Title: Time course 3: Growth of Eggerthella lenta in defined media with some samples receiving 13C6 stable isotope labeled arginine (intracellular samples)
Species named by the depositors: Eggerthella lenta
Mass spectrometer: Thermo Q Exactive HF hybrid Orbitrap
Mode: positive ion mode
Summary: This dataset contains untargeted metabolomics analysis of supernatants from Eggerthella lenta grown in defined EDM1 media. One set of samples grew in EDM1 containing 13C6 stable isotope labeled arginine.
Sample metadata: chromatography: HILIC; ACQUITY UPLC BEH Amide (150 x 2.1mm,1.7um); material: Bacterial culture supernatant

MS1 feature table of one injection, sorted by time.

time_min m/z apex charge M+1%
6.28 76.0758 1.0e5 - -
6.28 195.1856 3.6e4 - -
6.28 140.0821 2.7e4 - -
6.30 196.1557 9.5e4 - -
6.30 200.9963 3.3e4 - -
6.30 176.1438 2.9e4 - -
6.31 214.0296 2.6e5 - -
6.31 198.1737 5.0e4 - -
6.31 540.3308 4.0e4 - -
6.31 210.1846 3.6e4 - -
6.31 310.1685 3.0e4 - -
6.31 149.0234 2.9e4 - -
6.32 196.2195 6.3e4 - -
6.32 308.8580 3.4e4 - -
6.32 437.1793 3.0e4 - -
6.32 161.9698 2.9e4 - -
6.33 214.1224 8.4e4 - -
6.33 294.1735 3.4e4 - -
6.33 178.1594 2.8e4 - -
6.34 106.0498 2.9e4 - -
6.35 73.0761 3.1e5 - -
6.35 60.0446 3.0e5 - -
6.35 125.0711 1.0e5 - -
6.35 227.2195 3.6e4 - -
6.35 80.0495 2.7e4 - -
6.36 60.0559 3.2e5 - -
6.36 196.1601 2.6e5 - -
6.36 214.0673 2.1e5 - -
6.36 196.1205 6.4e4 - -
6.37 198.1769 2.9e5 - -
6.37 253.1277 9.5e4 - -
6.37 298.1864 3.5e4 - -
6.37 93.0403 2.9e4 - -
6.37 420.3192 2.7e4 - -
6.38 270.1550 1.1e5 - -
6.38 89.0710 2.6e4 - -
6.39 106.0863 2.2e5 - -
6.39 100.1121 1.8e5 - -
6.39 86.0601 1.5e5 - -
6.40 213.2070 9.5e4 - -
6.40 214.9776 8.8e4 - -
6.40 214.0498 4.7e4 - -
6.40 213.9744 4.6e4 - -
6.40 209.0922 3.5e4 - -
6.40 116.9719 2.8e4 - -
6.40 184.1337 2.6e4 - -
6.41 78.0422 5.9e4 - -
6.41 118.0690 5.6e4 - -
6.41 215.0352 4.2e4 - -
6.41 140.9969 2.6e4 - -
6.42 60.0559 3.1e5 - -
6.42 214.1293 6.1e4 - -
6.42 215.0774 4.9e4 - -
6.42 196.1494 4.8e4 - -
6.42 159.0266 3.9e4 - -
6.42 208.1698 3.7e4 - -
6.42 536.1665 3.2e4 - -
6.42 132.0657 2.5e4 - -
6.43 196.1783 1.6e5 - -
6.43 213.2130 1.3e5 - -
6.43 214.1254 6.8e4 - -
6.43 106.0498 3.6e4 - -
6.43 169.1446 3.0e4 - -
6.44 196.1804 1.7e5 - -
6.44 214.1189 1.0e5 - -
6.44 100.0775 5.1e4 - -
6.44 164.1282 4.4e4 - -
6.44 239.1496 3.8e4 - -
6.44 200.0751 3.4e4 - -
6.45 198.1769 2.6e5 - -
6.45 106.0864 2.1e5 - -
6.45 196.1527 8.1e4 - -
6.45 154.0445 3.6e4 - -
6.45 584.8607 2.8e4 - -
6.47 73.0762 3.1e5 - -
6.47 214.0348 2.5e5 - -
6.47 156.1020 4.8e4 - -
6.47 241.2281 4.3e4 - -
6.47 210.1851 3.0e4 - -
6.49 119.0692 2.9e5 - -
6.50 114.0915 3.2e5 - -
6.51 159.1493 6.8e4 - -
6.52 209.9459 5.5e4 - -
6.52 64.0159 5.4e4 - -
6.52 214.2048 4.6e4 - -
6.53 198.1342 3.2e4 - -
6.54 116.1071 2.1e5 - -
6.54 92.0370 2.0e5 - -
6.54 120.0656 1.9e5 - -
6.54 197.1681 8.0e4 - -
6.54 215.0807 6.9e4 - -
6.54 214.2110 5.3e4 - -
6.54 151.0966 2.9e4 - -
6.55 102.1278 3.1e5 - -
6.55 216.0809 1.1e5 - -
6.55 158.0190 4.1e4 - -
6.56 88.0757 2.1e5 - -
6.56 214.0295 2.0e5 - -
6.56 117.1387 1.1e5 - -
6.56 437.1634 3.0e4 - -
6.57 97.9689 2.8e5 - -
6.57 60.0446 2.5e5 - -
6.57 213.9686 4.0e4 - -
6.57 146.1177 2.7e4 - -
6.57 142.1342 2.7e4 - -
6.58 144.1132 3.6e4 - -
6.58 273.2536 3.6e4 - -
6.59 92.0370 2.5e5 1 8
6.59 218.0843 2.9e4 - -
6.61 73.0761 3.0e5 - -
6.61 111.0918 2.4e5 - -
6.61 101.1074 2.3e5 - -
6.61 74.1080 9.1e4 - -
6.61 214.0602 9.0e4 - -
6.61 74.1010 6.6e4 - -
6.61 200.0741 5.2e4 - -
6.61 213.9754 4.4e4 - -
6.61 75.1023 2.9e4 - -
6.61 236.9385 2.9e4 - -
6.61 198.1596 2.8e4 - -
6.62 195.1234 4.3e4 - -
6.62 214.3118 3.7e4 - -
6.62 121.0875 3.3e4 - -
6.63 196.1615 1.9e5 - -
6.67 214.1088 2.6e5 - -
6.67 214.0569 5.6e4 - -
6.67 196.1873 4.6e4 - -
6.68 214.0330 2.8e5 1 15
6.68 214.1265 6.2e4 - -
6.68 209.0922 3.1e4 - -
6.68 161.0263 2.6e4 - -
6.69 73.0761 2.9e5 - -
6.69 214.1444 2.6e5 - -
6.69 60.0446 2.4e5 - -
6.69 92.0370 2.1e5 - -
6.69 100.1121 2.1e5 - -
6.69 85.0761 1.9e5 - -
6.69 115.1231 1.6e5 - -
6.69 74.0845 8.1e4 - -
6.69 74.0925 5.4e4 - -
6.70 101.1074 2.7e5 - -
6.70 117.1387 1.3e5 - -
6.70 104.0707 1.1e5 - -
6.70 215.1051 1.0e5 - -
6.70 132.1045 5.4e4 - -
6.70 214.0379 5.1e4 - -
6.70 186.1962 4.8e4 - -
6.70 214.0533 4.0e4 - -
6.70 167.1291 3.7e4 - -
6.70 106.0498 3.5e4 - -
6.70 228.2325 3.4e4 - -
6.70 196.1490 3.3e4 - -
6.70 246.8623 3.2e4 - -
6.70 198.1236 2.8e4 - -
6.71 145.1701 2.5e5 1 11
6.71 196.1805 1.5e5 - -
6.71 74.1080 7.9e4 - -
6.71 196.1560 7.4e4 - -
6.71 198.1960 5.8e4 - -
6.71 159.0267 4.4e4 - -
6.71 154.1228 2.5e4 - -
6.72 198.1769 2.1e5 - -
6.72 214.1328 4.2e4 - -
6.72 223.0544 3.6e4 - -
6.72 121.0875 2.7e4 - -
6.74 233.1221 4.8e4 - -
6.74 188.1289 2.7e4 - -
6.74 213.9661 2.6e4 - -
6.74 112.0950 2.6e4 - -
6.76 214.0637 1.5e5 - -
6.76 214.1189 1.2e5 - -
6.76 159.0267 5.1e4 - -
6.76 133.9270 4.6e4 - -
6.76 308.8586 3.5e4 - -
6.76 213.9727 3.4e4 - -
6.76 184.1336 3.3e4 - -
6.76 562.3449 3.2e4 - -
6.76 119.0713 2.7e4 - -
6.77 214.1226 7.3e4 - -
6.78 149.0921 4.2e4 - -
6.78 289.8897 3.7e4 - -
6.78 73.0889 2.6e4 - -
6.79 60.0446 2.4e5 - -
6.79 156.1497 5.0e4 - -
6.80 196.1877 3.9e4 - -
6.82 216.0809 9.1e4 - -
6.82 197.1681 7.5e4 - -
6.82 196.1206 5.8e4 - -
6.82 213.8671 3.5e4 - -
6.83 150.0584 1.2e5 - -
6.84 73.0762 2.5e5 - -
6.84 89.1073 7.9e4 - -
6.84 74.1080 7.8e4 - -
6.84 226.1281 5.2e4 - -
6.84 562.3445 3.3e4 - -
6.84 141.9835 2.6e4 - -
6.85 209.1021 2.1e5 - -
6.85 254.1598 1.3e5 - -
6.85 218.0844 2.6e4 - -
6.87 231.1296 5.1e4 - -
6.87 78.0423 4.9e4 - -
6.87 200.0742 4.9e4 - -
6.87 102.1278 3.2e5 - -
6.87 101.1074 2.5e5 - -
6.87 95.0492 1.9e5 - -
6.87 198.1769 1.7e5 - -
6.87 85.0761 1.6e5 - -
6.87 109.0761 5.1e4 - -
6.87 214.1397 4.6e4 - -
6.87 143.1543 3.8e4 - -
6.87 174.1129 2.6e4 - -
6.89 214.2048 4.6e4 - -
6.89 128.0820 3.4e4 - -
6.91 92.0370 2.1e5 - -
6.91 214.0500 3.5e4 - -
6.91 276.8973 3.0e4 - -
6.92 158.0195 3.5e4 - -
6.93 214.1289 7.3e4 - -
6.93 174.9573 2.9e4 - -
6.94 102.1278 3.2e5 - -
6.94 90.0551 2.8e5 - -
6.94 60.0446 2.2e5 - -
6.94 174.9533 7.6e4 - -
6.94 193.9299 6.1e4 - -
6.94 214.0424 4.6e4 - -
6.94 214.2104 4.1e4 - -
6.94 169.1447 3.3e4 - -
6.94 91.0416 2.7e4 - -
6.95 214.0706 2.9e5 - -
6.95 100.1122 2.1e5 1 9
6.95 170.1290 9.6e4 - -
6.95 196.1530 5.2e4 - -
6.95 196.1175 4.3e4 - -
6.95 195.9936 2.8e4 - -
6.95 142.1341 2.7e4 - -
6.97 214.0297 2.1e5 - -
6.98 73.0761 1.9e5 - -
6.98 129.0659 2.8e4 - -
7.00 121.0842 2.6e4 - -
7.02 232.1143 3.5e4 - -
7.03 90.0550 3.0e5 - -
7.03 215.1045 8.8e4 - -
7.03 214.1184 7.8e4 - -
7.03 231.1302 5.3e4 - -
7.03 229.9065 4.5e4 - -
7.03 142.0976 4.2e4 - -
7.04 101.1074 2.4e5 1 7
7.04 196.1802 1.2e5 - -
7.04 214.9775 8.9e4 - -
7.04 213.2073 8.7e4 - -
7.04 214.0415 4.3e4 - -
7.04 180.1500 3.7e4 - -
7.04 155.1545 2.9e4 - -
7.04 218.2120 2.8e4 - -
7.04 147.9837 2.7e4 - -
7.06 73.0761 2.0e5 - -
7.06 95.0492 1.8e5 - -
7.06 214.0637 9.9e4 - -
7.06 215.1035 8.5e4 - -
7.06 214.0570 6.1e4 - -
7.06 214.1362 4.7e4 - -
7.06 584.3581 3.0e4 - -
7.07 214.0670 2.0e5 - -
7.07 234.9563 6.5e4 - -
7.07 214.1225 5.3e4 - -
7.07 87.0441 3.1e4 - -
7.08 159.0266 2.7e4 - -
7.09 113.9638 1.1e5 - -
7.09 184.1813 9.1e4 - -
7.09 198.1237 4.5e4 - -
7.09 212.2120 3.7e4 - -
7.10 102.1278 2.6e5 - -
7.10 130.0864 1.7e5 - -
7.10 236.9389 7.4e4 - -
7.10 198.1598 3.5e4 - -
7.10 241.2282 2.9e4 - -
7.10 194.1585 2.8e4 - -
7.12 113.1074 1.6e5 1 9
7.12 207.1416 6.5e4 - -
7.12 158.0812 2.9e4 - -
7.12 201.9763 2.6e4 - -
7.14 95.0492 1.9e5 - -
7.14 215.0806 6.0e4 - -
7.14 171.1128 4.5e4 - -
7.14 228.2317 3.4e4 - -
7.14 294.8633 3.3e4 - -
7.14 220.8916 2.9e4 - -
7.14 254.9492 2.6e4 - -
7.15 215.0752 2.6e4 - -
7.16 158.0212 3.2e4 - -
7.16 146.0600 2.6e4 - -
7.16 206.0668 2.6e4 - -
7.17 198.1768 1.5e5 - -
7.17 214.0567 5.6e4 - -
7.17 132.1045 3.9e4 - -
7.18 197.1684 5.3e4 - -
7.18 196.1521 4.9e4 - -
7.19 62.0602 6.6e4 - -
7.19 196.1559 5.3e4 - -
7.19 159.0266 3.0e4 - -
7.20 118.0694 4.1e4 - -
7.20 213.9718 3.1e4 - -
7.20 355.8769 2.6e4 - -
7.21 214.0326 2.5e5 1 14
7.21 73.0761 1.7e5 - -
7.21 214.1443 1.6e5 - -
7.21 136.0619 1.5e5 - -
7.21 214.0466 3.6e4 - -
7.22 212.9397 3.3e4 - -
7.23 214.0352 1.8e5 - -
7.23 196.1806 1.2e5 - -
7.23 231.1302 5.1e4 - -
7.24 90.0550 2.5e5 - -
7.24 214.1120 2.0e5 - -
7.24 88.0757 1.9e5 - -
7.24 215.1052 8.6e4 - -
7.24 196.1523 5.7e4 - -
7.24 121.0649 4.9e4 - -
7.24 78.0422 4.4e4 - -
7.27 100.1121 1.9e5 - -
7.27 114.0663 1.4e5 - -
7.27 122.0812 6.9e4 - -
7.28 187.0580 1.1e5 - -
7.28 86.0601 1.1e5 - -
7.28 214.1155 1.1e5 - -
7.28 64.0159 7.5e4 - -
7.28 214.1293 4.4e4 - -
7.28 314.8502 3.6e4 - -
7.28 165.0757 2.6e4 - -
7.29 159.0266 3.6e4 - -
7.30 198.1767 1.4e5 - -
7.30 92.0369 1.3e5 - -
7.30 87.0932 2.9e4 - -
7.31 90.0550 2.3e5 - -
7.31 214.0603 7.5e4 - -
7.31 168.9197 4.2e4 - -
7.31 220.8915 2.9e4 - -
7.31 196.1448 2.7e4 - -
7.32 214.1225 5.0e4 - -
7.33 74.1080 4.9e4 - -
7.34 95.0492 1.7e5 - -
7.34 197.1678 5.4e4 - -
7.36 78.0422 3.6e4 - -
7.36 213.1240 2.7e4 - -
7.37 60.0446 1.3e5 - -
7.38 198.1769 1.3e5 - -
7.38 76.0758 2.6e4 - -
7.39 92.0370 1.2e5 - -
7.39 85.0761 1.0e5 - -
7.39 198.1813 7.1e4 - -
7.39 209.9458 5.1e4 - -
7.42 214.1506 9.6e4 - -
7.43 214.0670 1.7e5 - -
7.43 78.0422 3.3e4 - -
7.44 136.0758 1.2e5 1 14
7.44 263.8998 4.0e4 - -
7.44 215.0773 2.6e4 - -
7.45 70.0652 3.2e5 - -
7.45 114.0663 1.4e5 - -
7.45 196.1805 9.7e4 - -
7.45 214.0566 5.6e4 - -
7.47 214.1330 3.8e4 - -
7.47 78.0421 3.7e4 - -
7.48 214.9777 5.4e4 - -
7.48 214.0452 4.6e4 - -
7.50 194.1179 3.2e5 1 13
7.50 214.1396 3.4e4 - -
7.51 214.1261 3.6e4 - -
7.51 118.0500 3.0e4 - -
7.53 84.0809 1.3e5 - -
7.53 214.1507 1.1e5 - -
7.53 196.1799 8.4e4 - -
7.53 146.0925 4.6e4 - -
7.53 161.0264 2.6e4 - -
7.55 140.9964 4.2e4 - -
7.57 470.8124 2.7e4 - -
7.58 70.0652 3.2e5 - -
7.58 214.1465 2.0e5 - -
7.58 64.0160 1.1e5 - -
7.58 214.0535 4.6e4 - -
7.58 89.0709 3.6e4 - -
7.58 213.1240 3.0e4 - -
7.58 184.1336 2.6e4 - -
7.59 90.9767 1.6e5 - -
7.59 252.0454 3.9e4 - -
7.59 158.0355 3.7e4 - -
7.59 132.1044 3.1e4 - -
7.60 214.0353 1.3e5 - -
7.60 331.8873 2.6e4 - -
7.65 64.0159 1.8e5 - -
7.65 90.0550 1.7e5 - -
7.65 85.0761 8.8e4 - -
7.66 214.1362 4.2e4 - -
7.66 353.8692 2.9e4 - -
7.66 349.8925 2.6e4 - -
7.68 165.1315 2.8e5 1 10
7.68 198.1768 1.4e5 - -
7.68 162.1126 6.4e4 - -
7.69 498.9019 9.0e4 - -
7.69 227.9553 4.6e4 - -
